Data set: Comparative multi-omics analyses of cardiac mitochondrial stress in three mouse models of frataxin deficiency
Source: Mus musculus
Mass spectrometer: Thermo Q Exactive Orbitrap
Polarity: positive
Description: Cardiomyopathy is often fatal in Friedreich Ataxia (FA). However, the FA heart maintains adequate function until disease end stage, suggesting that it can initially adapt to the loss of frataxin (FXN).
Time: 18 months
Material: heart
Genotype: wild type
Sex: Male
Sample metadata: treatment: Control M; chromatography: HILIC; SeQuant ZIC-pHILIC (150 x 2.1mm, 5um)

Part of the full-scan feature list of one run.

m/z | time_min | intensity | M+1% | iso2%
199.144 | 6.66 | 3.0e4 | - | -
142.050 | 6.66 | 2.8e4 | - | -
112.051 | 6.68 | 2.6e5 | - | -
182.081 | 6.68 | 1.8e5 | - | -
185.165 | 6.68 | 1.1e5 | - | -
228.098 | 6.68 | 9.0e4 | - | -
210.149 | 6.68 | 6.8e4 | - | -
109.076 | 6.68 | 5.1e4 | - | -
153.139 | 6.68 | 4.5e4 | - | -
169.061 | 6.68 | 3.8e4 | - | -
189.123 | 6.68 | 3.1e4 | - | -
120.102 | 6.70 | 1.3e5 | - | -
144.107 | 6.72 | 8.7e4 | - | -
250.080 | 6.72 | 7.0e4 | - | -
247.004 | 6.72 | 6.6e4 | - | -
286.151 | 6.72 | 4.9e4 | - | -
241.167 | 6.72 | 4.6e4 | - | -
274.140 | 6.72 | 3.9e4 | - | -
148.994 | 6.72 | 3.6e4 | - | -
287.121 | 6.72 | 3.4e4 | - | -
330.091 | 6.72 | 3.2e4 | - | -
266.006 | 6.72 | 3.0e4 | - | -
174.113 | 6.72 | 2.9e4 | - | -
293.054 | 6.74 | 1.6e5 | - | -
144.096 | 6.74 | 1.3e5 | - | -
277.077 | 6.74 | 6.2e4 | - | -
148.060 | 6.74 | 6.2e4 | - | -
150.078 | 6.74 | 5.1e4 | - | -
312.192 | 6.74 | 4.5e4 | - | -
241.142 | 6.74 | 4.2e4 | - | -
200.122 | 6.74 | 4.1e4 | - | -
457.302 | 6.74 | 3.8e4 | - | -
198.011 | 6.74 | 3.6e4 | - | -
133.076 | 6.74 | 3.5e4 | - | -
164.107 | 6.74 | 3.3e4 | - | -
174.076 | 6.74 | 3.3e4 | - | -
372.249 | 6.74 | 3.0e4 | - | -
146.060 | 6.74 | 3.0e4 | - | -
179.082 | 6.74 | 2.9e4 | - | -
222.149 | 6.74 | 2.8e4 | - | -
75.055 | 6.74 | 2.7e4 | - | -
162.076 | 6.76 | 3.3e5 | 8 | -
194.102 | 6.76 | 2.3e5 | - | -
244.111 | 6.76 | 1.3e5 | - | -
141.066 | 6.76 | 1.1e5 | - | -
144.982 | 6.76 | 9.6e4 | - | -
334.081 | 6.76 | 9.0e4 | - | -
328.223 | 6.76 | 8.3e4 | - | -
180.102 | 6.76 | 6.6e4 | - | -
194.085 | 6.76 | 6.0e4 | - | -
169.097 | 6.76 | 5.4e4 | - | -
161.071 | 6.76 | 5.3e4 | - | -
379.994 | 6.76 | 4.2e4 | - | -
284.147 | 6.76 | 3.6e4 | - | -
309.227 | 6.76 | 3.3e4 | - | -
148.076 | 6.76 | 3.2e4 | - | -
320.207 | 6.76 | 3.2e4 | - | -
172.116 | 6.76 | 2.9e4 | - | -
237.170 | 6.76 | 2.8e4 | - | -
255.091 | 6.79 | 1.6e5 | - | -
206.028 | 6.79 | 1.1e5 | - | -
256.097 | 6.79 | 8.6e4 | - | -
131.049 | 6.79 | 6.0e4 | - | -
203.223 | 6.79 | 5.7e4 | - | -
245.060 | 6.79 | 5.4e4 | - | -
187.108 | 6.79 | 3.9e4 | - | -
209.052 | 6.79 | 3.5e4 | - | -
186.034 | 6.79 | 3.1e4 | - | -
120.085 | 6.79 | 2.9e4 | - | -
444.025 | 6.79 | 2.9e4 | - | -
340.997 | 6.79 | 2.7e4 | - | -
172.133 | 6.79 | 2.7e4 | - | -
210.050 | 6.81 | 3.6e5 | 11 | -
118.065 | 6.81 | 3.1e5 | - | -
122.096 | 6.81 | 1.3e5 | - | -
176.140 | 6.81 | 7.3e4 | - | -
270.059 | 6.81 | 6.3e4 | - | -
398.112 | 6.81 | 5.9e4 | - | -
473.096 | 6.81 | 4.3e4 | - | -
98.059 | 6.81 | 4.1e4 | - | -
154.061 | 6.81 | 3.8e4 | - | -
134.129 | 6.81 | 3.7e4 | - | -
403.049 | 6.81 | 3.7e4 | - | -
181.020 | 6.81 | 3.7e4 | - | -
217.068 | 6.81 | 3.5e4 | - | -
193.155 | 6.81 | 3.5e4 | - | -
170.081 | 6.81 | 3.2e4 | - | -
178.050 | 6.81 | 3.2e4 | - | -
428.048 | 6.81 | 3.1e4 | - | -
207.113 | 6.83 | 3.2e5 | 14 | -
144.081 | 6.83 | 3.1e5 | - | -
289.103 | 6.83 | 2.3e5 | 19 | 13
305.081 | 6.83 | 1.6e5 | - | -
149.060 | 6.83 | 1.6e5 | - | -
190.086 | 6.83 | 1.3e5 | - | -
103.054 | 6.83 | 1.3e5 | - | -
311.085 | 6.83 | 1.3e5 | - | -
122.547 | 6.83 | 1.2e5 | - | -
391.094 | 6.83 | 1.0e5 | - | -
185.092 | 6.83 | 1.0e5 | - | -
369.112 | 6.83 | 9.2e4 | - | -
330.037 | 6.83 | 8.9e4 | - | -
368.039 | 6.83 | 8.6e4 | - | -
164.092 | 6.83 | 8.1e4 | - | -
213.160 | 6.83 | 7.7e4 | - | -
190.108 | 6.83 | 6.6e4 | - | -
297.007 | 6.83 | 6.3e4 | - | -
164.071 | 6.83 | 6.1e4 | - | -
183.024 | 6.83 | 6.0e4 | - | -
239.019 | 6.83 | 5.8e4 | - | -
163.050 | 6.83 | 4.9e4 | - | -
190.050 | 6.83 | 4.7e4 | - | -
226.074 | 6.83 | 4.5e4 | - | -
146.980 | 6.83 | 4.4e4 | - | -
254.996 | 6.83 | 4.1e4 | - | -
223.008 | 6.83 | 3.8e4 | - | -
168.052 | 6.83 | 3.7e4 | - | -
136.039 | 6.83 | 3.5e4 | - | -
172.112 | 6.83 | 3.3e4 | - | -
186.995 | 6.83 | 3.3e4 | - | -
251.077 | 6.83 | 3.0e4 | - | -
201.124 | 6.83 | 2.9e4 | - | -
118.123 | 6.85 | 2.6e5 | - | -
304.223 | 6.85 | 2.6e5 | - | -
264.054 | 6.85 | 2.4e5 | 18 | -
286.036 | 6.85 | 1.6e5 | - | -
286.086 | 6.85 | 1.6e5 | - | -
192.102 | 6.85 | 7.1e4 | - | -
248.077 | 6.85 | 6.4e4 | - | -
281.030 | 6.85 | 6.4e4 | - | -
316.223 | 6.85 | 5.8e4 | - | -
227.139 | 6.85 | 5.2e4 | - | -
304.008 | 6.85 | 4.2e4 | - | -
203.103 | 6.85 | 3.8e4 | - | -
107.049 | 6.85 | 3.5e4 | - | -
116.107 | 6.87 | 2.4e5 | - | -
178.123 | 6.87 | 2.3e5 | 15 | -
225.030 | 6.87 | 1.5e5 | - | -
410.139 | 6.87 | 9.3e4 | - | -
171.138 | 6.87 | 8.9e4 | - | -
147.055 | 6.87 | 5.1e4 | - | -
204.995 | 6.87 | 4.9e4 | - | -
162.055 | 6.89 | 6.1e4 | - | -
263.031 | 6.89 | 5.4e4 | - | -
184.003 | 6.89 | 5.2e4 | - | -
297.991 | 6.89 | 5.1e4 | - | -
148.982 | 6.89 | 4.6e4 | - | -
327.063 | 6.91 | 1.6e5 | - | -
279.191 | 6.93 | 2.7e5 | - | -
100.111 | 6.93 | 1.6e5 | - | -
180.978 | 6.93 | 6.5e4 | - | -
204.177 | 6.93 | 6.4e4 | - | -
444.270 | 6.95 | 2.0e5 | - | -
348.070 | 6.95 | 8.2e4 | - | -
181.097 | 6.95 | 7.0e4 | - | -
167.031 | 6.97 | 3.5e5 | - | -
205.116 | 6.97 | 3.2e5 | - | -
208.057 | 6.97 | 1.2e5 | - | -
117.066 | 6.97 | 1.1e5 | - | -
392.288 | 6.97 | 1.1e5 | - | -
229.227 | 6.97 | 9.3e4 | - | -
134.106 | 6.97 | 9.1e4 | - | -
132.097 | 6.97 | 8.9e4 | - | -
102.091 | 7.00 | 2.5e5 | - | -
277.101 | 7.00 | 2.1e5 | - | -
204.834 | 7.00 | 1.4e5 | - | -
835.451 | 7.00 | 1.1e5 | - | -
610.354 | 7.00 | 1.1e5 | - | -
122.060 | 7.00 | 3.0e4 | - | -
255.119 | 7.02 | 3.5e5 | - | -
184.064 | 7.02 | 3.0e5 | - | -
429.221 | 7.02 | 2.7e5 | - | -
632.336 | 7.02 | 2.5e5 | 21 | -
176.066 | 7.02 | 1.8e5 | - | -
308.108 | 7.02 | 1.4e5 | - | -
186.185 | 7.02 | 1.0e5 | - | -
165.047 | 7.02 | 4.7e4 | - | -
293.128 | 7.02 | 4.6e4 | - | -
418.725 | 7.02 | 4.2e4 | - | -
180.066 | 7.02 | 3.7e4 | - | -
342.170 | 7.04 | 2.0e5 | - | -
364.152 | 7.04 | 1.1e5 | - | -
286.113 | 7.04 | 1.1e5 | - | -
179.995 | 7.04 | 1.1e5 | - | -
119.089 | 7.04 | 9.2e4 | - | -
361.164 | 7.04 | 8.9e4 | - | -
182.025 | 7.04 | 8.6e4 | - | -
271.096 | 7.06 | 3.7e5 | - | -
327.140 | 7.06 | 2.6e5 | - | -
242.079 | 7.06 | 2.3e5 | - | -
302.091 | 7.06 | 2.1e5 | - | -
100.112 | 7.06 | 1.9e5 | - | -
334.054 | 7.06 | 1.1e5 | - | -
318.077 | 7.06 | 9.1e4 | - | -
112.039 | 7.06 | 8.8e4 | - | -
82.053 | 7.08 | 3.8e5 | - | -
293.079 | 7.08 | 3.6e5 | - | -
204.201 | 7.08 | 2.2e5 | - | -
132.107 | 7.08 | 1.1e5 | - | -
128.954 | 7.08 | 1.0e5 | - | -
